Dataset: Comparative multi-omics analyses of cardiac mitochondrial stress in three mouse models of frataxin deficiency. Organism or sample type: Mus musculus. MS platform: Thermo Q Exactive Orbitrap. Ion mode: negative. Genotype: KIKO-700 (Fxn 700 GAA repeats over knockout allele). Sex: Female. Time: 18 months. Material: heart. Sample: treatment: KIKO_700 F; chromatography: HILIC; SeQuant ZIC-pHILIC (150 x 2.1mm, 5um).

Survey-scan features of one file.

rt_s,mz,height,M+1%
73,148.999,1.5e4,-
73,187.015,1.4e4,-
74,123.003,1.4e4,-
74,83.014,1.4e4,-
74,427.053,1.3e4,-
76,112.048,2.7e4,-
76,151.008,1.7e4,-
76,145.025,1.4e4,-
80,114.936,9.7e4,-
80,177.048,1.9e4,-
80,195.077,1.5e4,-
80,151.021,1.5e4,-
80,162.077,1.2e4,-
81,194.988,1.3e4,-
81,207.041,1.2e4,-
82,74.962,1.7e4,-
84,149.947,2.0e4,-
85,150.042,3.8e4,-
85,125.900,1.6e4,-
85,106.981,1.4e4,-
86,119.025,1.5e4,-
86,124.015,1.4e4,-
89,92.928,5.0e4,-
89,131.967,1.4e4,-
89,213.067,1.3e4,-
90,273.076,1.3e4,-
92,128.040,2.6e4,-
92,177.048,1.9e4,-
92,177.034,1.9e4,-
92,187.051,1.4e4,-
92,137.010,1.3e4,-
93,110.001,4.4e4,-
93,199.061,1.4e4,-
93,244.892,1.3e4,-
93,179.902,1.3e4,-
93,173.035,1.3e4,-
94,121.041,3.7e4,-
94,128.030,2.8e4,-
94,119.025,1.6e4,-
94,116.043,1.5e4,-
94,193.014,1.4e4,-
96,109.000,4.7e4,-
96,193.050,1.7e4,-
96,212.056,1.5e4,-
96,156.965,1.5e4,-
97,109.035,1.8e4,-
97,209.045,1.5e4,-
98,106.041,1.6e4,-
98,154.034,1.5e4,-
98,160.999,1.4e4,-
100,109.001,3.8e4,-
100,143.054,1.9e4,-
100,199.134,1.5e4,-
100,160.025,1.2e4,-
101,124.015,1.5e4,-
102,121.041,3.3e4,-
104,108.975,1.6e4,-
104,150.006,1.3e4,-
104,249.062,1.3e4,-
104,146.036,1.2e4,-
104,219.041,1.2e4,-
105,132.057,1.4e4,-
105,100.012,1.2e4,-
106,222.937,1.5e4,-
108,545.047,1.6e4,-
108,173.057,1.3e4,-
108,148.010,1.2e4,-
108,150.886,1.2e4,-
109,695.311,2.8e4,-
109,143.021,1.6e4,-
109,157.014,1.5e4,-
110,223.028,5.3e4,-
110,169.834,3.2e4,-
110,119.039,1.2e4,-
112,393.278,1.2e5,21
112,481.034,5.5e4,-
112,410.221,4.7e4,-
112,437.240,3.6e4,-
112,167.837,3.1e4,-
112,121.041,2.9e4,-
112,166.040,2.3e4,-
112,155.010,1.7e4,-
112,166.993,1.4e4,-
113,461.099,1.0e5,-
113,599.401,5.8e4,29
113,412.218,1.7e4,-
113,194.988,1.5e4,-
114,313.078,1.3e5,-
114,417.022,8.9e4,-
114,403.306,4.8e4,-
114,293.179,4.1e4,-
114,465.039,2.6e4,-
114,412.966,2.4e4,-
114,225.062,1.9e4,-
114,113.989,1.5e4,-
115,640.400,8.2e4,45
115,553.285,6.7e4,-
115,311.169,6.2e4,-
115,401.027,5.7e4,-
115,473.218,3.4e4,-
115,325.103,3.1e4,-
115,443.089,2.8e4,-
115,309.174,2.2e4,-
115,445.200,2.2e4,-
115,297.047,1.7e4,-
115,138.028,1.6e4,-
115,128.018,1.6e4,-
117,353.010,8.8e4,-
117,323.106,7.9e4,-
117,531.302,4.8e4,-
117,349.130,3.8e4,-
117,240.059,3.0e4,-
117,305.140,2.7e4,-
117,314.078,2.5e4,-
117,96.959,2.1e4,-
117,162.982,1.5e4,-
117,393.092,1.4e4,-
117,189.040,1.3e4,-
118,297.153,4.4e4,-
118,347.151,3.1e4,-
118,182.930,2.6e4,-
118,112.048,2.4e4,-
118,210.950,2.2e4,-
118,251.132,2.1e4,-
118,351.045,1.9e4,-
118,79.956,1.6e4,-
118,325.184,1.5e4,-
118,219.175,1.2e4,-
119,333.074,1.0e5,-
119,237.117,6.4e4,-
119,211.946,2.6e4,-
119,241.056,2.5e4,-
120,279.127,1.2e5,14
120,379.076,3.2e4,-
120,303.233,3.0e4,-
120,279.233,2.7e4,-
120,114.030,2.2e4,-
120,445.186,1.9e4,-
120,232.046,1.8e4,-
120,157.033,1.8e4,-
120,137.967,1.7e4,-
120,200.056,1.7e4,-
120,159.041,1.7e4,-
122,154.025,4.6e4,-
122,288.997,3.0e4,-
122,171.831,1.8e4,-
122,212.056,1.7e4,-
123,249.153,1.1e5,-
123,149.989,8.6e4,-
123,341.155,2.9e4,-
123,212.075,1.9e4,-
124,368.175,4.1e4,-
124,297.243,2.2e4,-
124,269.249,2.0e4,-
124,151.008,1.7e4,-
124,170.011,1.6e4,-
125,281.143,8.9e4,-
125,367.233,8.3e4,20
125,168.981,6.9e4,-
125,191.108,2.7e4,-
125,365.001,2.4e4,-
125,253.217,2.3e4,-
125,150.004,1.8e4,-
125,119.025,1.6e4,-
127,146.987,1.2e5,-
127,447.134,4.0e4,-
127,184.984,3.8e4,-
127,269.212,3.5e4,-
127,733.386,2.6e4,-
127,297.957,2.3e4,-
127,291.160,1.6e4,-
127,203.046,1.6e4,-
128,227.202,1.2e5,14
128,154.025,4.4e4,-
128,98.036,3.8e4,-
128,211.084,3.3e4,-
128,294.982,3.3e4,-
128,263.132,2.2e4,-
128,295.228,2.0e4,-
128,223.134,1.8e4,-
128,101.002,1.7e4,-
128,156.050,1.2e4,-
129,213.186,5.0e4,-
129,689.359,2.9e4,-
129,236.096,2.6e4,-
129,128.030,2.5e4,-
129,267.196,2.5e4,-
129,309.192,2.4e4,-
129,777.411,2.1e4,-
129,112.048,2.0e4,-
129,243.196,1.9e4,-
129,151.008,1.8e4,-
129,106.981,1.5e4,-
129,293.212,1.4e4,-
130,149.988,8.3e4,-
130,233.046,7.2e4,-
130,223.170,4.6e4,-
130,109.001,4.2e4,-
130,225.062,3.7e4,-
130,225.186,3.0e4,-
130,277.144,2.4e4,-
130,111.028,1.9e4,-
130,141.092,1.7e4,-
130,649.364,1.7e4,-
130,186.041,1.7e4,-
130,144.981,1.5e4,-
132,319.158,3.6e4,-
132,151.020,1.6e4,-
133,293.176,1.3e5,21
133,241.181,8.2e4,-
133,109.008,4.5e4,-
133,121.041,3.6e4,-
133,645.333,3.6e4,-
133,561.312,3.4e4,-
133,605.339,2.4e4,-
133,112.056,2.2e4,-
133,231.033,2.0e4,-
133,311.223,1.7e4,-
133,193.087,1.6e4,-
134,239.165,1.0e5,14
134,582.377,7.1e4,38
134,601.307,3.9e4,-
134,405.228,3.5e4,-
134,309.171,2.5e4,-
134,401.040,1.7e4,-
136,197.155,1.0e5,-
136,274.112,4.8e4,-
136,557.281,3.1e4,-
136,404.015,2.2e4,-
136,295.122,2.1e4,-
136,211.170,1.6e4,-
136,237.150,1.6e4,-
136,135.056,1.6e4,-
137,289.184,1.2e5,16
137,201.150,5.2e4,-
137,473.260,5.1e4,-
137,517.286,4.3e4,-
137,554.346,2.0e4,-
137,231.160,1.9e4,-
137,227.165,1.8e4,-
137,177.048,1.8e4,-
137,395.089,1.6e4,-
137,271.228,1.5e4,-
138,185.155,1.2e5,-
138,215.165,8.5e4,-
138,195.139,3.8e4,-
138,277.976,3.1e4,-
138,279.973,3.1e4,-
138,513.254,3.0e4,-
138,183.041,1.5e4,-
138,125.061,1.4e4,-
138,164.046,1.3e4,-
138,204.924,1.3e4,-
139,429.234,4.4e4,-
139,209.118,2.8e4,-
139,278.916,1.9e4,-
139,239.092,1.5e4,-
139,154.993,1.5e4,-
139,160.999,1.4e4,-
139,137.010,1.3e4,-
139,159.102,1.2e4,-
141,255.010,1.3e5,-
141,154.026,4.8e4,-
141,193.123,1.6e4,-
141,151.021,1.6e4,-
141,177.055,1.3e4,-
142,272.096,4.7e4,-
142,121.041,2.9e4,-
142,186.933,1.9e4,-
142,202.014,1.6e4,-
142,140.072,1.6e4,-
142,480.309,1.5e4,-
142,148.999,1.4e4,-
142,137.967,1.2e4,-
142,125.044,1.2e4,-
142,118.030,1.2e4,-
143,183.139,3.0e4,-
143,385.208,2.6e4,-
143,303.037,1.7e4,-
143,197.020,1.6e4,-
143,126.996,1.5e4,-
143,203.046,1.5e4,-
143,246.057,1.5e4,-
145,215.129,2.3e4,-
145,159.041,1.6e4,-
145,157.033,1.4e4,-
146,320.042,1.4e5,-
146,211.134,4.1e4,-
146,260.096,3.1e4,-
146,149.946,3.0e4,-
146,245.103,2.0e4,-
146,148.953,2.0e4,-
146,107.008,1.6e4,-
146,154.037,1.5e4,-
147,169.123,4.3e4,-
147,253.145,3.6e4,-
147,229.144,2.9e4,-
147,167.108,1.6e4,-
149,131.054,1.4e4,-
150,321.044,4.3e4,-
150,227.041,1.6e4,-
150,153.038,1.3e4,-
151,144.045,1.3e5,-
151,251.088,5.3e4,-
151,121.041,2.8e4,-
151,217.144,1.7e4,-
153,173.118,1.2e5,-
153,191.108,2.2e4,-
153,269.915,1.6e4,-
154,393.093,1.4e4,-
154,205.062,1.4e4,-
155,154.025,4.5e4,-
155,112.023,2.4e4,-
155,122.036,1.3e4,-
156,155.108,3.5e4,-
156,315.196,3.4e4,-
156,195.030,2.6e4,-
156,199.134,2.4e4,-
156,150.004,1.7e4,-
156,167.021,1.6e4,-
156,128.018,1.4e4,-
156,183.077,1.4e4,-
156,357.155,1.4e4,-
158,165.092,2.5e4,-
158,156.965,1.9e4,-
158,297.134,1.7e4,-
159,155.002,1.4e5,-
159,244.065,4.9e4,-
159,248.080,3.9e4,-
159,221.082,2.8e4,-
159,599.319,1.5e4,-
159,132.057,1.4e4,-
159,149.977,1.4e4,-
159,138.039,1.3e4,-
159,166.062,1.3e4,-
160,125.097,2.0e4,-
160,195.066,1.5e4,-
160,225.113,1.4e4,-
160,204.970,1.3e4,-
162,177.092,5.8e4,-
162,177.048,1.7e4,-
162,203.129,1.6e4,-
162,166.025,1.5e4,-
162,227.000,1.5e4,-
162,100.012,1.3e4,-
162,106.041,1.2e4,-
163,244.965,7.1e4,-
163,107.050,3.9e4,-
163,397.003,3.9e4,-
163,288.091,3.1e4,-
163,188.006,2.6e4,-
163,258.080,2.5e4,-
163,291.027,1.7e4,-
163,395.089,1.7e4,-
163,191.010,1.5e4,-
163,431.047,1.4e4,-
163,138.028,1.4e4,-
163,193.050,1.4e4,-
163,145.025,1.4e4,-
163,227.129,1.3e4,-
164,138.031,4.9e4,-
164,183.004,3.2e4,-
164,202.091,2.3e4,-
164,122.061,2.2e4,-
164,246.962,2.2e4,-
164,153.092,1.7e4,-
164,239.067,1.4e4,-
164,119.039,1.3e4,-
166,125.044,1.4e4,-
166,96.987,1.3e4,-
167,211.097,1.8e4,-
167,125.900,1.6e4,-
167,135.056,1.5e4,-
167,268.068,1.4e4,-
167,131.054,1.3e4,-
168,242.007,7.0e4,-
168,213.026,3.8e4,-
168,149.001,3.3e4,-
168,216.985,2.8e4,-
168,121.040,2.5e4,-
168,260.096,2.4e4,-
168,225.017,2.2e4,-
168,127.113,1.5e4,-
170,149.989,8.9e4,-
170,214.988,7.5e4,-
170,154.026,4.2e4,-
170,139.023,4.2e4,-
170,163.061,1.4e4,-
171,109.000,4.5e4,-
171,177.032,2.7e4,-
171,137.010,1.5e4,-
171,150.044,1.3e4,-
171,154.993,1.3e4,-
171,187.072,1.3e4,-
172,163.076,1.0e5,-
172,236.096,6.0e4,-
172,253.144,2.8e4,-
172,128.031,2.1e4,-
172,112.048,1.9e4,-
174,185.118,4.7e4,-
